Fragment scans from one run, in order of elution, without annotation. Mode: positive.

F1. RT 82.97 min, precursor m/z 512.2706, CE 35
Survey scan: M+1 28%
- 502.369 (I=22)
- 495.309 (I=32)
- 494.177 (I=100)
- 493.246 (I=61)
- 477.325 (I=25)
- 466.245 (I=27)
- 451.549 (I=35)
- 427.405 (I=18)
- 422.417 (I=24)
- 332.205 (I=19)

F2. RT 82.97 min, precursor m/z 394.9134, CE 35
- 377.461 (I=100)
- 376.405 (I=56)
- 354.029 (I=7)
- 353.110 (I=7)
- 349.260 (I=12)
- 348.278 (I=45)
- 337.377 (I=13)
- 307.273 (I=8)
- 302.343 (I=7)
- 293.334 (I=10)

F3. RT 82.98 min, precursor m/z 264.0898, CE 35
- 249.048 (I=40)
- 247.114 (I=33)
- 246.273 (I=100)
- 222.928 (I=58)
- 207.937 (I=19)
- 194.135 (I=56)
- 192.067 (I=18)
- 177.130 (I=32)
- 162.873 (I=38)
- 95.047 (I=49)

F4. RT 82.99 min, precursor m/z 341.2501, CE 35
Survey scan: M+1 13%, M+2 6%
- 325.275 (I=100)
- 324.301 (I=32)
- 314.370 (I=8)
- 307.282 (I=6)

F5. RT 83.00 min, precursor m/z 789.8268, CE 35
- 772.068 (I=26)
- 771.377 (I=51)
- 743.689 (I=31)
- 733.514 (I=100)
- 704.881 (I=13)
- 702.938 (I=8)
- 677.304 (I=53)
- 567.591 (I=10)
- 450.520 (I=8)
- 370.226 (I=10)

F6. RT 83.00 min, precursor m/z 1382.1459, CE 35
- 1248.529 (I=68)
- 1180.819 (I=100)

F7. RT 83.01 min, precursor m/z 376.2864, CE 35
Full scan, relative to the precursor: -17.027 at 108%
- 367.455 (I=19)
- 359.150 (I=64)
- 358.225 (I=100)
- 357.196 (I=27)
- 341.367 (I=52)
- 335.067 (I=14)
- 331.979 (I=11)
- 272.213 (I=10)
- 264.325 (I=13)
- 189.031 (I=9)

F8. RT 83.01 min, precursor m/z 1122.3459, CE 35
- 991.066 (I=87)
- 990.202 (I=100)
- 970.286 (I=11)
- 890.267 (I=15)
- 878.101 (I=45)
- 863.867 (I=6)
- 821.592 (I=6)
- 778.288 (I=10)
- 766.078 (I=7)
- 655.198 (I=11)

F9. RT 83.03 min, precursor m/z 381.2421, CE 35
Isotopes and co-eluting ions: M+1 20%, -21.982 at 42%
- 363.247 (I=100)

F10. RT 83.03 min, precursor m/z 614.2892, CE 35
- 596.379 (I=57)
- 595.497 (I=100)
- 576.843 (I=22)
- 573.455 (I=31)
- 570.120 (I=19)
- 568.492 (I=30)
- 567.560 (I=23)
- 553.336 (I=25)
- 441.363 (I=28)
- 400.110 (I=18)

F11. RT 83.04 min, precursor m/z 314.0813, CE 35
- 297.215 (I=6)
- 296.300 (I=100)
- 272.777 (I=15)
- 268.210 (I=7)
- 245.121 (I=26)
- 184.974 (I=5)

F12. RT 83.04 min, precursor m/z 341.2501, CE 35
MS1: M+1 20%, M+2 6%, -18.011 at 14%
- 325.293 (I=100)
- 324.377 (I=38)

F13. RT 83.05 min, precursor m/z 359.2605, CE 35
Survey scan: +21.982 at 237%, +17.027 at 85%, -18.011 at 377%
- 350.270 (I=5)
- 341.333 (I=100)
- 323.239 (I=6)
- 251.316 (I=13)
- 247.193 (I=3)
- 202.107 (I=4)
- 135.068 (I=4)
- 106.061 (I=4)

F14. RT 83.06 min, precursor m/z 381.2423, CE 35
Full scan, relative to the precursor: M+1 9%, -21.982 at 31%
- 371.747 (I=3)
- 363.230 (I=100)
- 335.258 (I=3)

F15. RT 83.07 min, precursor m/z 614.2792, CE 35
- 605.113 (I=23)
- 596.588 (I=25)
- 595.638 (I=100)
- 590.807 (I=16)
- 586.815 (I=13)
- 572.675 (I=21)
- 568.652 (I=16)
- 567.786 (I=17)
- 555.273 (I=14)
- 351.211 (I=12)

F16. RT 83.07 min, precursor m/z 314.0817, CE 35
- 297.203 (I=10)
- 296.318 (I=100)
- 291.023 (I=6)
- 286.322 (I=44)
- 277.331 (I=4)
- 272.873 (I=22)
- 270.165 (I=6)
- 245.116 (I=13)
- 236.288 (I=5)
- 185.057 (I=5)

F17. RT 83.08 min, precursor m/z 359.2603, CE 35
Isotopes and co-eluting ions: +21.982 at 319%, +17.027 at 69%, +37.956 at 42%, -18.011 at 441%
- 341.328 (I=100)
- 340.418 (I=54)
- 323.224 (I=6)
- 318.190 (I=4)
- 314.362 (I=4)
- 313.154 (I=7)
- 296.230 (I=5)
- 251.288 (I=14)
- 247.175 (I=5)
- 202.168 (I=4)

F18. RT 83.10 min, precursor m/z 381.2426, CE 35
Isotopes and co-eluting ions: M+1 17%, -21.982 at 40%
- 363.224 (I=100)

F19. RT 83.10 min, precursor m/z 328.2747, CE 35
- 310.290 (I=100)
- 291.773 (I=3)
- 282.278 (I=7)
- 249.308 (I=5)
- 228.151 (I=4)
- 214.030 (I=6)

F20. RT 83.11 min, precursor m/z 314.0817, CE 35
- 305.132 (I=17)
- 297.283 (I=5)
- 296.294 (I=100)
- 293.168 (I=5)
- 286.352 (I=31)
- 277.264 (I=7)
- 272.766 (I=25)
- 262.207 (I=8)
- 245.127 (I=17)
- 140.917 (I=7)

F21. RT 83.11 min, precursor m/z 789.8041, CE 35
- 771.389 (I=52)
- 765.965 (I=25)
- 743.085 (I=25)
- 733.699 (I=100)
- 732.560 (I=37)
- 677.524 (I=54)
- 631.870 (I=11)
- 429.455 (I=16)
- 367.178 (I=14)
- 361.319 (I=15)

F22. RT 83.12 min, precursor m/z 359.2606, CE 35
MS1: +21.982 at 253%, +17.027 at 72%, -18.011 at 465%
- 341.276 (I=100)
- 340.412 (I=66)
- 251.226 (I=12)
- 247.278 (I=5)

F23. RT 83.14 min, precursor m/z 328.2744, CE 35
- 311.135 (I=3)
- 310.265 (I=100)
- 309.213 (I=25)
- 300.294 (I=4)
- 292.317 (I=5)
- 282.291 (I=5)
- 250.307 (I=6)
- 228.140 (I=5)
- 213.132 (I=3)

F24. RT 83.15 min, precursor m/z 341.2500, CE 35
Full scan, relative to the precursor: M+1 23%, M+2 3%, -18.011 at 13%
- 324.275 (I=100)
- 323.290 (I=78)
- 314.275 (I=15)
- 248.294 (I=3)
- 161.001 (I=4)
- 135.118 (I=4)
- 120.991 (I=4)

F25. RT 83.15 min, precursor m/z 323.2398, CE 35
- 308.313 (I=27)
- 305.235 (I=100)
- 287.238 (I=30)
- 281.176 (I=13)
- 247.274 (I=40)
- 245.166 (I=32)
- 197.129 (I=15)
- 183.170 (I=16)
- 169.122 (I=21)
- 121.161 (I=13)

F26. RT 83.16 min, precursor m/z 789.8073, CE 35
- 772.631 (I=27)
- 771.598 (I=100)
- 765.546 (I=13)
- 753.288 (I=14)
- 733.673 (I=96)
- 733.003 (I=50)
- 731.134 (I=14)
- 698.146 (I=15)
- 677.612 (I=53)
- 313.213 (I=16)

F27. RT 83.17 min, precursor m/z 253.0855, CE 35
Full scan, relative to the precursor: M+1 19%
- 238.059 (I=16)
- 235.135 (I=33)
- 212.030 (I=8)
- 197.186 (I=9)
- 194.978 (I=10)
- 193.167 (I=6)
- 151.917 (I=7)
- 150.947 (I=100)
- 129.014 (I=11)
- 108.974 (I=6)

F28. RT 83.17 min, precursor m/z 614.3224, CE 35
- 597.313 (I=16)
- 596.230 (I=100)
- 595.214 (I=38)
- 567.605 (I=11)
- 502.492 (I=12)
- 457.158 (I=14)
- 307.346 (I=15)
- 293.145 (I=9)
- 271.215 (I=11)
- 267.243 (I=13)

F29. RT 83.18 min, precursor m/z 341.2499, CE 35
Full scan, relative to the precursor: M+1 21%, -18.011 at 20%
- 324.277 (I=83)
- 323.278 (I=100)
- 314.347 (I=8)
- 247.251 (I=5)
- 217.248 (I=4)
- 161.076 (I=4)
- 149.087 (I=4)
- 146.920 (I=4)
- 135.047 (I=7)
- 121.079 (I=6)

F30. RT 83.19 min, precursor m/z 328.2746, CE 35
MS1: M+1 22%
- 311.323 (I=4)
- 310.303 (I=100)
- 309.373 (I=14)
- 292.308 (I=3)
- 287.067 (I=4)
- 250.068 (I=7)
- 214.204 (I=4)
- 213.256 (I=4)
- 142.976 (I=4)
- 128.985 (I=4)

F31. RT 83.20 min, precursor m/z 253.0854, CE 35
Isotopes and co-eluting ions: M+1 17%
- 238.129 (I=21)
- 235.228 (I=19)
- 211.147 (I=12)
- 197.205 (I=8)
- 195.012 (I=9)
- 167.131 (I=7)
- 152.050 (I=8)
- 150.977 (I=100)
- 129.115 (I=12)
- 123.073 (I=7)

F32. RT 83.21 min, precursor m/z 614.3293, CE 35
- 596.748 (I=31)
- 596.114 (I=100)
- 595.231 (I=51)
- 578.048 (I=25)
- 572.525 (I=14)
- 571.876 (I=19)
- 568.077 (I=22)
- 526.122 (I=19)
- 475.217 (I=18)
- 377.262 (I=27)

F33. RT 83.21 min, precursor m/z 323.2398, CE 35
- 305.253 (I=100)
- 287.257 (I=22)
- 281.327 (I=18)
- 268.219 (I=17)
- 247.243 (I=38)
- 245.246 (I=34)
- 197.067 (I=18)
- 183.076 (I=32)
- 168.873 (I=19)
- 135.055 (I=17)

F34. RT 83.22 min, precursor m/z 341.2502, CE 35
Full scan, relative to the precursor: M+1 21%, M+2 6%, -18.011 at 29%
- 324.296 (I=98)
- 323.284 (I=100)
- 296.264 (I=4)
- 247.230 (I=7)
- 217.140 (I=4)
- 149.174 (I=4)
- 147.033 (I=6)
- 135.074 (I=6)
- 121.093 (I=5)
- 109.002 (I=5)

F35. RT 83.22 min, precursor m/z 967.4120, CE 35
- 950.518 (I=24)
- 948.890 (I=100)
- 920.493 (I=36)
- 869.027 (I=26)
- 841.159 (I=56)
- 760.966 (I=33)
- 625.460 (I=39)
- 623.680 (I=36)
- 594.289 (I=26)
- 500.377 (I=46)

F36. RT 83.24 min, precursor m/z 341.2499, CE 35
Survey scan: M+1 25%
- 323.249 (I=100)
- 305.364 (I=3)
- 135.095 (I=4)
- 121.106 (I=4)
- 109.033 (I=3)

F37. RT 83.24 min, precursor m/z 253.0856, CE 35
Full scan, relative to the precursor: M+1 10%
- 238.204 (I=20)
- 235.093 (I=35)
- 224.991 (I=32)
- 217.158 (I=14)
- 197.068 (I=12)
- 195.193 (I=11)
- 176.983 (I=13)
- 152.174 (I=11)
- 150.992 (I=100)
- 129.058 (I=14)

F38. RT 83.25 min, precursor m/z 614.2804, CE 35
- 597.330 (I=91)
- 596.480 (I=73)
- 595.491 (I=100)
- 593.603 (I=34)
- 585.428 (I=35)
- 572.675 (I=58)
- 567.957 (I=43)
- 513.276 (I=53)
- 309.001 (I=34)
- 293.194 (I=35)

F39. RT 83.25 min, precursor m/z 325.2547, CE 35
- 307.303 (I=34)
- 269.173 (I=100)
- 268.166 (I=31)
- 171.083 (I=5)

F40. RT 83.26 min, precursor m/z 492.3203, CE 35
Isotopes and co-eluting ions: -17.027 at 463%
- 475.300 (I=100)
- 474.155 (I=26)
- 469.072 (I=7)
- 461.066 (I=4)
- 450.775 (I=7)
- 447.057 (I=5)
- 433.249 (I=5)
- 418.968 (I=8)
- 266.221 (I=7)
- 247.159 (I=5)

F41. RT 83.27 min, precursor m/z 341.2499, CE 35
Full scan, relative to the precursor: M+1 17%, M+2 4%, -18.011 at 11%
- 323.263 (I=100)
- 247.253 (I=7)
- 135.027 (I=5)
- 121.032 (I=3)
- 109.017 (I=3)

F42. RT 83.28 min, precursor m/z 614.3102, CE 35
- 597.287 (I=37)
- 596.427 (I=100)
- 595.455 (I=85)
- 591.529 (I=19)
- 568.837 (I=21)
- 567.951 (I=33)
- 563.990 (I=26)
- 555.511 (I=33)
- 520.800 (I=33)
- 517.303 (I=20)

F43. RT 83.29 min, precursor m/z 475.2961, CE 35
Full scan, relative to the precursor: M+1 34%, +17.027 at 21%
- 457.410 (I=4)
- 419.171 (I=100)
- 363.268 (I=36)

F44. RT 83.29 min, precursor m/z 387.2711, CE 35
- 378.194 (I=27)
- 369.426 (I=100)
- 368.703 (I=42)
- 359.356 (I=11)
- 341.096 (I=9)
- 340.287 (I=16)
- 313.080 (I=9)
- 273.119 (I=17)
- 257.119 (I=11)
- 255.304 (I=9)

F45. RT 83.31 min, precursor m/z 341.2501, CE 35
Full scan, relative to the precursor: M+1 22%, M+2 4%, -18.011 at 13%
- 323.294 (I=100)
- 247.212 (I=5)
- 135.123 (I=3)
- 121.105 (I=4)

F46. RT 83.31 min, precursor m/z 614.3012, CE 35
- 596.852 (I=52)
- 596.149 (I=100)
- 595.139 (I=28)
- 572.945 (I=26)
- 568.519 (I=25)
- 567.379 (I=25)
- 443.338 (I=22)
- 425.469 (I=22)
- 417.368 (I=21)
- 358.252 (I=24)

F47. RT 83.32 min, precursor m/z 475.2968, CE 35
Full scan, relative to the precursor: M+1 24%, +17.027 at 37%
- 457.425 (I=4)
- 419.147 (I=100)
- 363.202 (I=45)

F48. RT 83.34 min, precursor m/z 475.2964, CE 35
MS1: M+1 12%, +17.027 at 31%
- 457.459 (I=5)
- 419.184 (I=100)
- 363.225 (I=35)

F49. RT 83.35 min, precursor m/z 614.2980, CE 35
- 604.604 (I=28)
- 597.547 (I=27)
- 596.533 (I=100)
- 595.656 (I=95)
- 575.959 (I=27)
- 573.240 (I=37)
- 568.115 (I=58)
- 554.813 (I=66)
- 525.223 (I=25)
- 449.097 (I=25)

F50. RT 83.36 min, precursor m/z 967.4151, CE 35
- 959.846 (I=51)
- 949.591 (I=100)
- 948.850 (I=34)
- 923.196 (I=33)
- 920.879 (I=68)
- 840.923 (I=32)
- 785.832 (I=52)
- 737.388 (I=34)
- 698.043 (I=46)
- 654.399 (I=35)

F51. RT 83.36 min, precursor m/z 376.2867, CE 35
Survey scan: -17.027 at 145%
- 359.116 (I=38)
- 357.993 (I=100)
- 341.258 (I=95)
- 340.227 (I=16)
- 334.956 (I=38)
- 330.737 (I=31)
- 327.406 (I=15)
- 320.174 (I=36)
- 312.133 (I=19)
- 264.180 (I=14)

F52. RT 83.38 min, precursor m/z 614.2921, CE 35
- 605.229 (I=15)
- 596.391 (I=58)
- 595.570 (I=100)
- 590.741 (I=26)
- 578.908 (I=14)
- 576.275 (I=14)
- 567.540 (I=23)
- 556.429 (I=22)
- 554.761 (I=37)
- 476.254 (I=19)

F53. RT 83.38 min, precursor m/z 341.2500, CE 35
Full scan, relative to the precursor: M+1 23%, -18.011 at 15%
- 325.298 (I=100)
- 324.296 (I=32)
- 314.392 (I=10)
- 307.197 (I=7)
- 247.289 (I=4)
- 109.117 (I=4)

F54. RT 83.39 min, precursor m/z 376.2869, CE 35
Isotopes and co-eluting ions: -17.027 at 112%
- 358.940 (I=30)
- 357.976 (I=77)
- 357.244 (I=25)
- 341.219 (I=100)
- 335.007 (I=51)
- 330.358 (I=13)
- 317.280 (I=29)
- 288.333 (I=23)
- 216.248 (I=11)
- 178.004 (I=18)

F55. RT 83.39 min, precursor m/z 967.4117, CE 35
- 949.943 (I=21)
- 949.102 (I=100)
- 923.892 (I=34)
- 920.630 (I=32)
- 878.322 (I=31)
- 872.928 (I=23)
- 752.791 (I=24)
- 722.204 (I=35)
- 704.972 (I=21)
- 631.667 (I=22)

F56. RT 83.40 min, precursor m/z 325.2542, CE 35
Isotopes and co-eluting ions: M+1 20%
- 307.262 (I=28)
- 269.249 (I=100)
- 268.182 (I=28)
- 267.190 (I=5)
- 247.289 (I=7)
- 181.010 (I=3)
- 171.055 (I=3)

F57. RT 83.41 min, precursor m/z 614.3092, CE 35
- 604.056 (I=23)
- 596.541 (I=98)
- 595.366 (I=100)
- 591.073 (I=29)
- 590.039 (I=39)
- 568.389 (I=23)
- 567.591 (I=59)
- 528.820 (I=22)
- 429.115 (I=23)
- 289.251 (I=26)

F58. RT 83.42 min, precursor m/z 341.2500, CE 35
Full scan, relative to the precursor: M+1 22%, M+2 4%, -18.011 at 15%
- 325.301 (I=100)
- 324.326 (I=33)
- 307.327 (I=6)
- 247.137 (I=3)

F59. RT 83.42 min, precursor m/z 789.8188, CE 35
- 781.994 (I=24)
- 771.732 (I=57)
- 770.922 (I=14)
- 733.719 (I=100)
- 727.294 (I=15)
- 683.164 (I=29)
- 677.588 (I=43)
- 671.142 (I=18)
- 623.422 (I=19)
- 570.712 (I=17)

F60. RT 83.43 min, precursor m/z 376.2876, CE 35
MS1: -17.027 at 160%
- 367.451 (I=15)
- 359.109 (I=62)
- 358.286 (I=88)
- 357.302 (I=21)
- 348.338 (I=17)
- 341.281 (I=100)
- 334.854 (I=25)
- 331.393 (I=21)
- 330.328 (I=22)
- 306.271 (I=14)

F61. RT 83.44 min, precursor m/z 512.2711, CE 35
- 503.407 (I=36)
- 494.406 (I=100)
- 484.323 (I=20)
- 477.260 (I=17)
- 475.718 (I=37)
- 466.027 (I=33)
- 452.494 (I=18)
- 412.393 (I=91)
- 345.364 (I=17)
- 324.265 (I=22)

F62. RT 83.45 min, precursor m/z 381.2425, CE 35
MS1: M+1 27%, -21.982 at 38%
- 363.246 (I=100)

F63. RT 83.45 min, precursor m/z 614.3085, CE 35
- 596.510 (I=77)
- 595.668 (I=100)
- 585.304 (I=33)
- 578.922 (I=45)
- 573.165 (I=45)
- 568.417 (I=40)
- 567.511 (I=75)
- 553.539 (I=43)
- 512.188 (I=27)
- 497.319 (I=29)

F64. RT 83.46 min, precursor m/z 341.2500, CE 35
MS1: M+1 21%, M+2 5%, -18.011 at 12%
- 325.310 (I=100)
- 324.314 (I=29)
- 315.351 (I=3)
- 307.365 (I=5)

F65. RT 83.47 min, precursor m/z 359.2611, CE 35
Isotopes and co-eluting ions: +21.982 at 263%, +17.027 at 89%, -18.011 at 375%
- 341.307 (I=100)
- 340.406 (I=53)
- 323.279 (I=5)
- 265.241 (I=7)
- 251.302 (I=12)

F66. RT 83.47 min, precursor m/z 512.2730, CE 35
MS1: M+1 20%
- 503.412 (I=29)
- 495.253 (I=40)
- 494.281 (I=75)
- 493.505 (I=35)
- 466.222 (I=30)
- 454.032 (I=36)
- 446.149 (I=24)
- 412.446 (I=100)
- 410.295 (I=24)
- 286.009 (I=33)

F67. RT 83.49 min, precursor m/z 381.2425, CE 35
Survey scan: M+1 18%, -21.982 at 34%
- 363.314 (I=100)
- 323.163 (I=3)

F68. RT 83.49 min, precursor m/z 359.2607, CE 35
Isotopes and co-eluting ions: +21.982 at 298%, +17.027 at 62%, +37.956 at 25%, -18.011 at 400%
- 341.367 (I=100)
- 323.342 (I=3)
- 313.216 (I=5)
- 296.323 (I=5)
- 265.322 (I=9)
- 251.253 (I=14)
- 247.253 (I=7)

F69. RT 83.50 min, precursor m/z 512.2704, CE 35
- 504.120 (I=27)
- 502.920 (I=23)
- 495.263 (I=32)
- 494.343 (I=100)
- 466.093 (I=13)
- 457.651 (I=16)
- 441.833 (I=24)
- 437.805 (I=11)
- 381.231 (I=11)
- 372.415 (I=11)

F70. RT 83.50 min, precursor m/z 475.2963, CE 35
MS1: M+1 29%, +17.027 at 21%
- 459.334 (I=6)
- 458.290 (I=15)
- 441.244 (I=4)
- 439.851 (I=4)
- 420.187 (I=100)
- 419.140 (I=55)
- 413.316 (I=4)
- 396.704 (I=6)
- 364.256 (I=27)
- 363.152 (I=17)

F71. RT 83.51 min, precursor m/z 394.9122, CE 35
- 379.460 (I=7)
- 377.434 (I=100)
- 372.023 (I=10)
- 349.424 (I=16)
- 348.335 (I=28)
- 347.358 (I=7)
- 337.231 (I=11)
- 281.271 (I=8)
- 225.205 (I=9)
- 221.187 (I=7)

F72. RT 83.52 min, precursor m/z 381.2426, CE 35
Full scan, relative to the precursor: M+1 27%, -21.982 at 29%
- 371.937 (I=4)
- 363.316 (I=100)

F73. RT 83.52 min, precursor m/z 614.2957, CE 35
- 604.757 (I=31)
- 596.789 (I=46)
- 596.109 (I=100)
- 595.420 (I=94)
- 586.961 (I=16)
- 572.140 (I=18)
- 571.082 (I=37)
- 567.569 (I=20)
- 549.749 (I=21)
- 493.227 (I=35)

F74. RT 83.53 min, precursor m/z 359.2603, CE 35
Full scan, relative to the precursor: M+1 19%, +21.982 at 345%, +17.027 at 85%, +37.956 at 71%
- 341.339 (I=100)
- 323.245 (I=5)
- 299.332 (I=3)
- 296.365 (I=4)
- 265.225 (I=5)
- 251.295 (I=11)
- 247.058 (I=4)
- 106.014 (I=4)

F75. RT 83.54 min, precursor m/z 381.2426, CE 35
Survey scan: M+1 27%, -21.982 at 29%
- 365.366 (I=6)
- 364.313 (I=45)
- 363.262 (I=100)

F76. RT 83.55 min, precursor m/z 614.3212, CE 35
- 597.228 (I=21)
- 596.376 (I=47)
- 595.443 (I=100)
- 577.752 (I=16)
- 571.345 (I=16)
- 568.192 (I=20)
- 567.579 (I=24)
- 553.298 (I=14)
- 506.860 (I=15)
- 443.329 (I=28)

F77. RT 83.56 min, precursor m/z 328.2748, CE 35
- 310.296 (I=100)
- 292.308 (I=5)
- 282.256 (I=6)
- 250.279 (I=6)
- 249.213 (I=4)
- 228.132 (I=6)
- 214.110 (I=3)
- 213.185 (I=3)
- 111.101 (I=4)

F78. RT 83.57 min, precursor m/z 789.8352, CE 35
- 772.302 (I=14)
- 771.512 (I=71)
- 753.560 (I=18)
- 742.940 (I=18)
- 733.563 (I=100)
- 715.697 (I=16)
- 677.787 (I=18)
- 629.264 (I=10)
- 617.470 (I=13)
- 559.252 (I=14)

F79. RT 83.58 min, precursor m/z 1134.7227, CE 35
- 1115.832 (I=28)
- 1088.245 (I=12)
- 1038.035 (I=24)
- 988.042 (I=51)
- 981.827 (I=63)
- 964.183 (I=38)
- 962.319 (I=25)
- 671.056 (I=100)

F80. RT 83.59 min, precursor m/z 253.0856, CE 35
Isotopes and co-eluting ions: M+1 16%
- 238.002 (I=10)
- 235.008 (I=48)
- 225.167 (I=25)
- 217.190 (I=7)
- 211.088 (I=8)
- 197.157 (I=9)
- 195.111 (I=6)
- 152.036 (I=10)
- 150.970 (I=100)
- 129.013 (I=10)

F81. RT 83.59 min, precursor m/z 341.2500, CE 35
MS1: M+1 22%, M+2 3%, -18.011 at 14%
- 324.273 (I=88)
- 323.304 (I=100)
- 247.255 (I=8)
- 174.994 (I=3)
- 160.891 (I=4)
- 146.992 (I=4)
- 135.054 (I=6)
- 123.063 (I=3)
- 121.075 (I=6)
- 109.124 (I=4)

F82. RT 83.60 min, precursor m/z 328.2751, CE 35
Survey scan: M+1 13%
- 310.305 (I=100)
- 309.385 (I=16)
- 292.304 (I=3)
- 282.316 (I=4)
- 250.188 (I=8)
- 249.161 (I=3)
- 228.101 (I=3)
- 214.096 (I=4)
- 142.966 (I=3)
- 128.994 (I=5)

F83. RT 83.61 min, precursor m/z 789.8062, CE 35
- 772.535 (I=16)
- 771.323 (I=35)
- 769.824 (I=10)
- 768.539 (I=14)
- 759.414 (I=9)
- 747.728 (I=11)
- 734.321 (I=14)
- 733.538 (I=100)
- 732.622 (I=13)
- 677.781 (I=44)

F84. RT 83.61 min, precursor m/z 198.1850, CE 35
- 128.146 (I=41)
- 121.035 (I=50)
- 107.005 (I=51)
- 99.952 (I=42)
- 96.963 (I=96)
- 95.064 (I=60)
- 93.035 (I=44)
- 82.975 (I=100)
- 80.975 (I=52)
- 68.969 (I=44)

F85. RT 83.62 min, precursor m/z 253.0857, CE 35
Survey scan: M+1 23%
- 253.085 (I=50)
- 238.181 (I=17)
- 235.224 (I=33)
- 225.172 (I=25)
- 211.185 (I=8)
- 197.081 (I=13)
- 194.876 (I=7)
- 152.024 (I=9)
- 150.962 (I=100)
- 129.142 (I=11)

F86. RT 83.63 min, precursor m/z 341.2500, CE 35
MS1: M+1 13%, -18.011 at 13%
- 324.372 (I=88)
- 323.322 (I=100)
- 175.060 (I=5)
- 160.997 (I=4)
- 146.978 (I=4)
- 135.099 (I=5)
- 121.139 (I=5)
- 109.081 (I=4)

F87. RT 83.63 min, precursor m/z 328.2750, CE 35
- 310.276 (I=100)
- 309.336 (I=18)
- 292.267 (I=6)
- 282.213 (I=8)
- 250.303 (I=7)
- 228.184 (I=4)
- 213.177 (I=4)
- 155.014 (I=5)
- 144.059 (I=4)
- 128.979 (I=5)

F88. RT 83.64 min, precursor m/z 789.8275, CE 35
- 781.552 (I=32)
- 774.687 (I=17)
- 772.247 (I=47)
- 735.575 (I=58)
- 733.484 (I=100)
- 731.207 (I=27)
- 715.475 (I=38)
- 677.727 (I=28)
- 350.428 (I=16)
- 348.194 (I=28)

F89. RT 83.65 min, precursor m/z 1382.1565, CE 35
- 1364.161 (I=100)
- 1325.651 (I=43)
- 1248.367 (I=44)
- 1207.709 (I=77)

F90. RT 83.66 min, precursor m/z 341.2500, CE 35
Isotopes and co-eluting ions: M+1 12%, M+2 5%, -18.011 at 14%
- 323.252 (I=100)
- 247.285 (I=6)
- 135.127 (I=5)
- 121.109 (I=3)

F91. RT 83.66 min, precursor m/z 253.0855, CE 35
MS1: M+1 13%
- 238.125 (I=20)
- 235.271 (I=38)
- 225.247 (I=19)
- 207.223 (I=9)
- 197.153 (I=7)
- 195.221 (I=7)
- 175.164 (I=6)
- 152.085 (I=7)
- 150.998 (I=100)
- 129.058 (I=12)

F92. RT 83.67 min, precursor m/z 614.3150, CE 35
- 605.471 (I=42)
- 596.647 (I=100)
- 595.903 (I=94)
- 595.085 (I=94)
- 577.892 (I=22)
- 571.284 (I=34)
- 569.402 (I=23)
- 568.300 (I=25)
- 380.405 (I=26)
- 333.883 (I=24)

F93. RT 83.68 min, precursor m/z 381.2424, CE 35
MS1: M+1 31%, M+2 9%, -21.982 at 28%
- 365.253 (I=6)
- 364.312 (I=57)
- 363.272 (I=100)
- 340.931 (I=3)

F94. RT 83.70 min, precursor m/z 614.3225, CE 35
- 605.084 (I=27)
- 596.653 (I=16)
- 595.772 (I=100)
- 573.391 (I=36)
- 572.503 (I=24)
- 567.333 (I=25)
- 528.921 (I=18)
- 483.203 (I=21)
- 463.403 (I=18)
- 425.171 (I=16)

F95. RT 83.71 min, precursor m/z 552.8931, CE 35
- 535.372 (I=100)
- 534.283 (I=72)
- 529.513 (I=19)
- 507.542 (I=24)
- 506.238 (I=13)
- 495.482 (I=10)
- 489.342 (I=18)
- 387.714 (I=11)
- 349.378 (I=10)
- 307.153 (I=13)

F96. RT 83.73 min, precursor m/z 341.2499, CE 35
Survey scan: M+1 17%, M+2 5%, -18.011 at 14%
- 323.252 (I=100)
- 247.176 (I=5)
- 135.077 (I=4)
- 121.110 (I=4)

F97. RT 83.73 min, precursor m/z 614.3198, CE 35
- 597.514 (I=26)
- 596.393 (I=92)
- 595.473 (I=100)
- 581.868 (I=49)
- 572.985 (I=26)
- 567.907 (I=76)
- 549.760 (I=51)
- 539.273 (I=23)
- 496.886 (I=27)
- 210.958 (I=36)

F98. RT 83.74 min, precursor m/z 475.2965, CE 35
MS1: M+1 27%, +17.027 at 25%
- 457.325 (I=3)
- 419.149 (I=100)
- 363.195 (I=35)

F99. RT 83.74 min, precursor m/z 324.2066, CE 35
- 268.163 (I=100)
- 212.152 (I=3)

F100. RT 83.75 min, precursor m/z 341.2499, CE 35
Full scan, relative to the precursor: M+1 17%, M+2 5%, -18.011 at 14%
- 324.308 (I=100)
- 323.262 (I=100)
- 305.235 (I=4)
- 248.294 (I=4)
- 247.244 (I=6)
- 217.174 (I=4)
- 161.092 (I=4)
- 147.094 (I=4)
- 134.997 (I=6)
- 121.080 (I=4)

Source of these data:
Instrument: LTQ-FT (Thermo Fisher Scientific)
Sample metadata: a blank or control run
Data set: LC-MS analysis of parsley
Accession: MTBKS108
